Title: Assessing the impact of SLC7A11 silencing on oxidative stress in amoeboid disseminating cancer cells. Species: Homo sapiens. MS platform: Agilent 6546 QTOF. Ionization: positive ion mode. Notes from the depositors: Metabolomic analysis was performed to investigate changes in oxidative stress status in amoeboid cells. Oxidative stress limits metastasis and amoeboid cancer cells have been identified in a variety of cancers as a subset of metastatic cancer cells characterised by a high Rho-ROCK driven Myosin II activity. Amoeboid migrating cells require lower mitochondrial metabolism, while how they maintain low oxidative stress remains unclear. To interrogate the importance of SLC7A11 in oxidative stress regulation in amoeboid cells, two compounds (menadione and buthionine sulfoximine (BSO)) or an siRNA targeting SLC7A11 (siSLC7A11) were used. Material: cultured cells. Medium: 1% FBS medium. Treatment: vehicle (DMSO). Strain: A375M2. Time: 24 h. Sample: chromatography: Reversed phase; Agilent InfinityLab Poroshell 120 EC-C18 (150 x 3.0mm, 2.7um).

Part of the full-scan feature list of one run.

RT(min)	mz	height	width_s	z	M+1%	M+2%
9.49	147.043	1.2e4	6	-	-	-
9.49	165.062	9.8e3	8	-	-	-
9.49	545.227	7.0e3	4	-	-	-
9.49	757.135	5.3e3	6	-	-	-
9.49	322.135	4.9e3	5	-	-	-
9.51	756.116	1.7e4	17	-	-	-
9.51	932.082	6.0e3	19	-	-	-
9.51	1335.279	6.0e3	16	1	81	49
9.51	1309.777	5.6e3	14	1	67	-
9.51	531.656	5.4e3	9	-	-	-
9.51	797.476	5.3e3	8	2	56	-
9.53	392.140	3.0e4	6	1	19	-
9.53	143.080	1.8e4	8	-	-	-
9.53	287.096	1.4e4	6	-	-	-
9.53	298.137	1.1e4	7	-	-	-
9.53	141.065	9.9e3	5	-	-	-
9.53	281.078	8.6e3	5	-	-	-
9.53	504.203	8.0e3	7	-	-	-
9.53	500.268	7.9e3	6	-	-	-
9.53	155.080	7.0e3	8	-	-	-
9.53	457.042	7.0e3	6	-	-	-
9.53	796.979	6.4e3	12	2	114	-
9.53	1351.261	5.9e3	5	-	-	-
9.53	453.207	5.9e3	5	-	-	-
9.53	113.029	4.9e3	29	-	-	-
9.54	155.117	2.3e4	5	-	-	-
9.54	169.132	2.3e4	6	-	-	-
9.54	215.137	1.1e4	7	-	-	-
9.54	124.075	1.1e4	6	-	-	-
9.54	643.411	9.0e3	9	1	40	-
9.54	577.656	8.0e3	13	-	-	-
9.54	1562.939	7.8e3	8	1	87	44
9.54	596.628	7.4e3	14	-	-	-
9.54	184.041	7.1e3	11	-	-	-
9.54	101.070	6.3e3	4	-	-	-
9.54	432.277	5.7e3	5	-	-	-
9.56	156.064	9.6e3	13	-	-	-
9.56	748.357	8.1e3	14	1	52	-
9.56	1141.338	7.4e3	10	-	-	-
9.56	757.117	6.8e3	18	-	-	-
9.56	108.043	6.7e3	17	-	-	-
9.56	567.360	6.4e3	5	-	-	-
9.56	1562.957	6.1e3	11	1	110	57
9.56	471.085	5.0e3	15	-	-	-
9.56	559.020	4.9e3	10	-	-	-
9.56	558.576	4.8e3	9	3	69	-
9.58	227.100	2.6e4	7	1	13	-
9.58	416.109	2.4e4	13	-	-	-
9.58	438.267	2.2e4	7	1	24	-
9.58	781.975	1.5e4	15	2	104	-
9.58	358.104	1.4e4	14	-	-	-
9.58	521.653	1.4e4	9	3	68	-
9.58	110.059	1.4e4	10	-	-	-
9.58	202.052	1.3e4	8	-	-	-
9.58	247.109	1.2e4	6	-	-	-
9.58	758.106	1.0e4	16	-	-	-
9.58	1672.531	8.5e3	9	1	84	56
9.58	782.978	8.3e3	11	2	48	-
9.58	337.025	7.9e3	6	-	-	-
9.58	139.086	7.3e3	6	-	-	-
9.58	437.265	6.9e3	13	3	91	-
9.58	1291.319	6.4e3	12	1	70	-
9.58	1176.283	6.1e3	15	1	49	-
9.58	199.106	5.9e3	8	-	-	-
9.58	1352.240	5.8e3	12	1	65	-
9.58	160.041	5.2e3	11	-	-	-
9.58	588.144	4.9e3	16	2	71	-
9.58	1310.779	4.8e3	13	-	-	-
9.59	1329.265	2.7e4	13	1	60	35
9.59	128.069	2.5e4	13	-	-	-
9.59	560.230	2.3e4	10	-	-	-
9.59	113.004	2.1e4	12	-	-	-
9.59	655.393	1.5e4	12	2	69	-
9.59	169.096	1.4e4	8	-	-	-
9.59	1313.297	1.2e4	12	1	57	43
9.59	299.568	1.0e4	15	-	-	-
9.59	583.389	9.8e3	7	1	35	-
9.59	437.145	9.2e3	12	-	-	-
9.59	558.462	8.3e3	7	-	-	-
9.59	340.257	7.6e3	11	-	-	-
9.59	298.581	7.0e3	10	2	62	-
9.59	1505.230	5.8e3	14	-	-	-
9.59	471.080	5.5e3	16	-	-	-
9.61	289.173	2.5e4	9	1	15	-
9.61	577.155	1.3e4	13	1	31	-
9.61	410.096	1.2e4	11	-	-	-
9.61	130.049	1.0e4	12	-	-	-
9.61	364.145	9.8e3	5	-	-	-
9.61	284.570	7.3e3	16	-	-	-
9.61	612.101	6.2e3	15	-	-	-
9.61	848.264	6.1e3	4	-	-	-
9.61	267.576	5.5e3	13	-	-	-
9.61	462.192	5.2e3	4	-	-	-
9.61	247.055	4.9e3	15	-	-	-
9.61	464.247	4.9e3	6	-	-	-
9.63	581.214	3.2e4	9	-	-	-
9.63	243.168	2.0e4	9	-	-	-
9.63	611.480	1.8e4	5	1	37	-
9.63	216.121	1.5e4	11	-	-	-
9.63	261.088	1.5e4	7	-	-	-
9.63	290.579	1.4e4	16	-	-	-
9.63	540.172	1.3e4	12	1	31	-
9.63	202.105	1.1e4	13	-	-	-
9.63	669.486	1.1e4	6	1	50	-
9.63	239.083	9.7e3	12	-	-	-
9.63	326.075	9.6e3	12	-	-	-
9.63	123.116	9.4e3	23	-	-	-
9.63	1367.212	8.3e3	14	1	55	33
9.63	313.083	8.0e3	10	-	-	-
9.63	186.057	7.9e3	13	-	-	-
9.63	142.031	7.6e3	13	-	-	-
9.63	558.493	7.5e3	9	2	53	-
9.63	417.112	6.5e3	14	-	-	-
9.63	1040.582	5.1e3	7	-	-	-
9.63	559.105	5.0e3	8	-	-	-
9.63	219.051	4.9e3	13	-	-	-
9.63	386.549	4.9e3	17	-	-	-
9.64	1279.768	2.5e4	7	1	80	35
9.64	1159.318	1.4e4	14	1	62	37
9.64	427.261	1.4e4	7	3	79	-
9.64	446.235	1.3e4	6	-	-	-
9.64	523.143	1.1e4	10	1	33	-
9.64	480.278	9.9e3	5	-	-	-
9.64	438.090	9.5e3	11	-	-	-
9.64	1175.282	8.5e3	16	-	-	-
9.64	197.988	8.5e3	17	-	-	-
9.64	411.219	7.8e3	4	-	-	-
9.64	1351.241	7.6e3	16	1	81	-
9.64	452.212	7.4e3	5	-	-	-
9.64	213.534	7.1e3	16	-	-	-
9.64	277.077	6.9e3	7	-	-	-
9.64	286.083	5.9e3	11	-	-	-
9.64	311.167	5.6e3	8	-	-	-
9.64	421.129	5.3e3	11	-	-	-
9.64	520.795	5.2e3	6	-	-	-
9.64	342.040	4.9e3	15	-	-	-
9.66	275.565	1.5e4	16	2	33	-
9.66	948.054	1.3e4	18	1	42	21
9.66	147.090	1.2e4	7	-	-	-
9.66	311.065	1.2e4	8	-	-	-
9.66	250.153	7.8e3	9	-	-	-
9.68	341.075	2.5e4	6	1	15	-
9.68	794.070	2.0e4	19	1	28	19
9.68	810.037	1.4e4	19	1	38	19
9.68	778.105	1.3e4	19	1	26	-
9.68	262.576	9.8e3	11	-	-	-
9.68	451.211	9.4e3	8	-	-	-
9.69	213.071	1.7e4	5	-	-	-
9.69	405.523	1.3e4	9	2	40	-
9.69	283.070	1.0e4	7	-	-	-
9.69	618.111	9.3e3	12	1	36	-
9.69	624.126	8.5e3	10	1	46	-
9.69	986.000	7.8e3	19	1	39	-
9.69	350.204	7.8e3	6	2	41	-
9.69	970.031	7.4e3	20	1	41	37
9.69	816.053	7.1e3	8	-	-	-
9.69	800.085	6.6e3	10	-	-	-
9.69	253.116	4.9e3	7	-	-	-
9.71	317.541	8.9e3	19	-	-	-
9.71	490.261	8.2e3	6	1	32	-
9.71	424.496	5.8e3	6	-	-	-
9.71	171.111	5.7e3	8	-	-	-
9.71	118.121	5.5e3	5	-	-	-
9.73	429.140	2.9e4	7	1	22	-
9.73	251.100	2.1e4	8	1	23	-
9.73	360.235	1.1e4	5	-	-	-
9.73	326.114	1.1e4	8	-	-	-
9.73	476.303	9.7e3	6	-	-	-
9.73	501.161	8.7e3	13	-	-	-
9.73	765.408	8.0e3	5	-	-	-
9.73	372.217	6.0e3	6	2	57	-
9.74	521.304	1.8e4	6	1	28	-
9.74	200.927	5.5e3	14	-	-	-
9.78	513.805	1.5e4	13	2	71	-
9.78	180.928	1.4e4	64	-	-	-
9.78	109.942	1.1e4	24	-	-	-
9.78	246.933	8.1e3	64	-	-	-
9.78	613.401	5.5e3	6	-	-	-
9.79	356.143	6.8e3	7	-	-	-
9.79	410.816	6.0e3	17	-	-	-
9.81	1026.603	1.9e4	11	1	57	-
9.81	195.111	1.9e4	9	1	16	-
9.81	374.214	1.3e4	6	1	25	-
9.81	196.915	9.4e3	34	-	-	-
9.81	218.938	8.2e3	26	-	-	-
9.81	619.410	6.2e3	6	-	-	-
9.81	126.127	5.9e3	18	-	-	-
9.81	402.209	5.2e3	7	-	-	-
9.83	215.124	1.7e4	12	-	-	-
9.83	298.137	6.7e3	5	-	-	-
9.84	180.070	1.1e4	17	-	-	-
9.84	450.807	7.7e3	21	-	-	-
9.84	171.098	6.9e3	11	-	-	-
9.86	106.085	2.4e4	5	-	-	-
9.86	239.965	7.7e3	69	-	-	-
9.86	248.221	7.3e3	5	-	-	-
9.86	326.131	6.0e3	9	-	-	-
9.88	495.238	1.3e4	7	1	49	-
9.88	117.930	1.2e4	61	-	-	-
9.88	491.792	5.4e3	7	2	67	-
9.88	218.909	4.9e3	45	-	-	-
9.89	1018.574	1.1e4	5	1	51	20
9.89	269.111	1.0e4	6	-	-	-
9.89	169.096	9.7e3	6	-	-	-
9.89	348.114	7.1e3	7	-	-	-
9.91	334.219	1.1e4	6	-	-	-
9.91	520.328	1.0e4	5	-	-	-
9.93	429.140	2.3e4	6	1	23	-
9.93	581.166	1.4e4	7	-	-	-
9.93	483.151	1.2e4	6	-	-	-
9.93	504.240	5.7e3	7	-	-	-
9.93	323.035	5.3e3	6	-	-	-
9.94	757.406	1.5e4	9	1	51	21
9.94	352.206	1.0e4	5	2	43	-
9.94	326.114	9.9e3	7	-	-	-
9.94	253.116	5.7e3	7	-	-	-
9.96	310.160	6.0e3	5	-	-	-
9.98	1040.618	6.7e3	6	1	84	-
9.99	370.158	2.2e4	6	1	22	-
9.99	320.155	6.3e3	6	-	-	-
9.99	520.813	4.9e3	11	2	74	-
10.01	489.013	2.0e4	6	-	-	-
10.01	743.427	1.9e4	20	-	-	-
10.01	202.085	8.3e3	5	-	-	-
10.01	110.059	7.8e3	6	-	-	-
10.01	160.075	7.0e3	3	-	-	-
10.01	532.977	5.1e3	5	-	-	-
10.01	853.993	4.9e3	7	2	82	-
10.03	133.031	3.0e4	7	-	-	-
10.03	313.051	1.5e4	6	-	-	-
10.03	284.145	1.5e4	5	-	-	-
10.03	732.493	1.2e4	6	1	53	-
10.03	227.101	1.1e4	6	-	-	-
10.03	510.992	1.0e4	7	-	-	-
10.03	247.109	9.6e3	5	-	-	-
10.03	199.106	8.8e3	6	-	-	-
10.03	526.960	8.2e3	6	-	-	-
10.03	139.085	8.0e3	7	-	-	-
10.03	533.304	6.5e3	4	-	-	-
10.03	381.037	6.0e3	6	-	-	-
10.03	204.038	5.0e3	10	-	-	-
10.04	539.263	1.1e4	5	1	30	-
10.04	438.207	6.7e3	5	-	-	-
10.04	202.052	6.4e3	4	-	-	-
10.04	207.042	6.0e3	6	-	-	-
10.06	267.118	1.1e4	9	-	-	-
10.06	564.354	9.7e3	6	-	-	-
10.08	712.408	1.4e4	7	2	68	-
10.08	453.340	1.3e4	6	-	-	-
10.08	392.145	6.0e3	4	-	-	-
10.08	1423.809	5.8e3	10	1	68	-
10.08	309.103	5.2e3	7	-	-	-
10.08	491.295	5.1e3	4	-	-	-
10.08	328.268	4.8e3	44	-	-	-
10.09	414.127	3.3e4	5	1	19	-
10.09	158.116	2.1e4	5	-	-	-
10.09	458.153	1.8e4	6	1	25	-
10.09	183.111	1.5e4	5	-	-	-
10.09	482.232	1.3e4	6	1	31	-
10.09	138.090	1.0e4	6	-	-	-
10.09	281.079	8.1e3	6	-	-	-
10.11	579.233	3.2e4	4	-	-	-
10.11	183.148	3.1e4	6	-	-	-
10.11	113.070	2.9e4	6	-	-	-
10.11	835.371	2.8e4	4	-	-	-
10.11	551.235	2.6e4	5	1	39	-
10.11	493.038	2.2e4	6	1	17	-
10.11	169.132	2.2e4	6	-	-	-
10.11	198.951	1.9e4	75	-	-	-
10.11	125.070	1.9e4	6	-	-	-
10.11	557.249	1.8e4	5	-	-	-
10.11	144.064	1.7e4	7	-	-	-
10.11	251.101	1.5e4	6	-	-	-
10.11	188.028	1.2e4	7	-	-	-
10.11	509.004	1.2e4	6	-	-	-
10.11	290.194	1.1e4	6	-	-	-
10.11	325.122	1.1e4	6	1	36	-
10.11	515.020	1.1e4	6	-	-	-
10.11	573.216	1.0e4	4	-	-	-
10.11	341.099	1.0e4	6	-	-	-
10.11	647.019	1.0e4	6	-	-	-
10.11	727.197	1.0e4	4	-	-	-
10.11	141.065	9.6e3	6	-	-	-
10.11	317.085	9.5e3	4	-	-	-
10.11	749.175	9.3e3	4	-	-	-
10.11	176.064	8.0e3	4	-	-	-
10.11	535.257	7.9e3	4	-	-	-
10.11	668.997	7.3e3	9	-	-	-
10.11	152.996	6.3e3	5	-	-	-
10.11	684.966	6.1e3	6	-	-	-
10.11	396.895	5.5e3	21	-	-	-
10.11	771.158	5.5e3	4	-	-	-
10.11	239.137	5.4e3	5	-	-	-
10.13	190.178	1.6e4	5	-	-	-
10.13	363.081	1.0e4	7	-	-	-
10.13	457.068	6.6e3	5	-	-	-
10.13	477.061	5.7e3	6	-	-	-
10.14	173.106	2.5e4	5	-	-	-
10.14	439.122	1.5e4	4	-	-	-
10.14	857.263	1.4e4	7	2	56	-
10.14	142.158	1.0e4	5	-	-	-
10.14	857.664	9.8e3	9	-	-	-
10.14	952.847	8.6e3	8	-	-	-
10.14	952.743	8.4e3	10	-	-	-
10.14	334.113	7.5e3	7	-	-	-
10.14	309.128	7.3e3	19	-	-	-
10.14	857.866	7.2e3	7	-	-	-
10.14	857.064	6.3e3	6	-	-	-
10.14	781.514	6.0e3	5	-	-	-
10.14	781.423	5.6e3	4	-	-	-
10.14	859.566	5.1e3	7	-	-	-
10.16	779.513	2.2e4	6	-	-	-
10.16	857.360	1.8e4	8	-	-	-
10.16	857.465	1.5e4	9	-	-	-
10.16	857.566	1.5e4	8	-	-	-
10.16	330.225	1.3e4	5	-	-	-
10.16	714.641	1.2e4	5	-	-	-
10.16	952.402	1.2e4	6	3	108	-
10.16	779.788	1.0e4	7	-	-	-
10.16	372.217	9.9e3	6	-	-	-
10.16	714.724	9.7e3	8	-	-	-
10.16	1071.332	9.6e3	7	-	-	-
10.16	428.259	9.0e3	5	-	-	-
10.16	779.880	8.4e3	6	-	-	-
10.16	1071.450	7.9e3	8	-	-	-
10.16	952.298	6.4e3	9	3	209	-
10.16	954.954	6.2e3	5	-	-	-
10.16	1224.234	6.1e3	6	-	-	-
10.16	859.767	6.0e3	6	-	-	-
10.16	859.464	5.9e3	6	-	-	-
10.16	110.008	5.8e3	78	-	-	-
10.16	957.288	5.7e3	4	-	-	-
10.16	1224.516	5.5e3	8	-	-	-
10.16	779.967	5.4e3	6	-	-	-
10.18	779.606	1.7e4	7	-	-	-
10.18	779.697	1.6e4	8	-	-	-
10.18	952.515	1.4e4	7	-	-	-
10.18	779.422	1.0e4	9	-	-	-
10.18	1071.578	1.0e4	7	-	-	-
10.18	744.430	9.3e3	21	-	-	-
10.18	779.336	9.1e3	7	-	-	-
10.18	714.807	8.8e3	8	-	-	-
10.18	766.850	7.2e3	5	-	-	-
10.18	779.242	6.1e3	4	-	-	-
10.18	859.661	5.9e3	7	-	-	-
10.18	781.604	5.7e3	6	-	-	-
10.18	905.912	5.1e3	11	-	-	-
10.18	830.584	5.1e3	5	-	-	-
10.18	830.666	5.1e3	8	-	-	-
10.18	766.692	4.9e3	5	-	-	-
10.18	955.076	4.8e3	8	-	-	-
10.19	583.290	9.1e3	6	-	-	-
10.19	857.377	8.4e3	9	-	-	-
10.19	857.152	8.2e3	5	-	-	-
10.19	791.154	7.9e3	7	-	-	-
10.19	830.501	6.8e3	6	-	-	-
10.19	1071.461	6.0e3	9	-	-	-
10.19	725.149	5.9e3	9	-	-	-
10.19	1071.819	5.7e3	8	-	-	-
10.19	906.091	5.0e3	4	-	-	-
10.19	830.593	4.9e3	6	-	-	-
10.21	869.869	9.4e3	7	2	61	-
10.21	790.882	9.3e3	7	-	-	-
10.21	390.156	8.8e3	4	-	-	-
10.21	725.226	7.5e3	7	-	-	-
10.21	312.152	7.4e3	5	-	-	-
10.21	966.184	6.8e3	7	3	95	-
10.21	608.378	6.6e3	5	-	-	-
10.21	1087.204	6.1e3	6	-	-	-
10.21	725.139	6.0e3	7	-	-	-
10.21	869.766	6.0e3	11	2	137	-
10.21	714.556	5.7e3	10	-	-	-
10.21	966.744	5.2e3	10	-	-	-
10.23	474.230	2.5e4	7	1	26	-
10.23	195.111	1.6e4	6	-	-	-
10.23	790.971	1.2e4	6	-	-	-
10.23	790.792	1.0e4	7	-	-	-
10.23	869.970	9.2e3	8	-	-	-
10.23	791.065	8.2e3	8	-	-	-
10.23	870.069	7.2e3	10	-	-	-
10.23	776.391	5.8e3	8	-	-	-
10.23	1087.331	5.5e3	11	-	-	-
10.23	334.134	4.9e3	4	-	-	-
10.24	112.111	2.7e4	6	-	-	-
10.24	372.150	2.2e4	5	-	-	-
10.24	220.933	2.1e4	33	-	-	-
10.24	966.408	8.4e3	9	-	-	-
10.24	841.173	7.7e3	5	-	-	-
10.24	210.108	7.4e3	5	-	-	-
10.24	917.369	6.9e3	7	-	-	-
10.24	966.855	5.8e3	7	-	-	-
10.24	1087.085	5.4e3	8	-	-	-
10.24	264.046	5.4e3	14	-	-	-
10.24	776.464	5.3e3	8	-	-	-
10.24	869.673	5.2e3	8	2	130	-
10.24	138.090	5.1e3	4	-	-	-
10.26	493.037	2.2e4	6	1	17	-
10.26	158.116	2.0e4	5	-	-	-
10.26	551.234	1.8e4	4	-	-	-
10.26	579.233	1.6e4	4	-	-	-
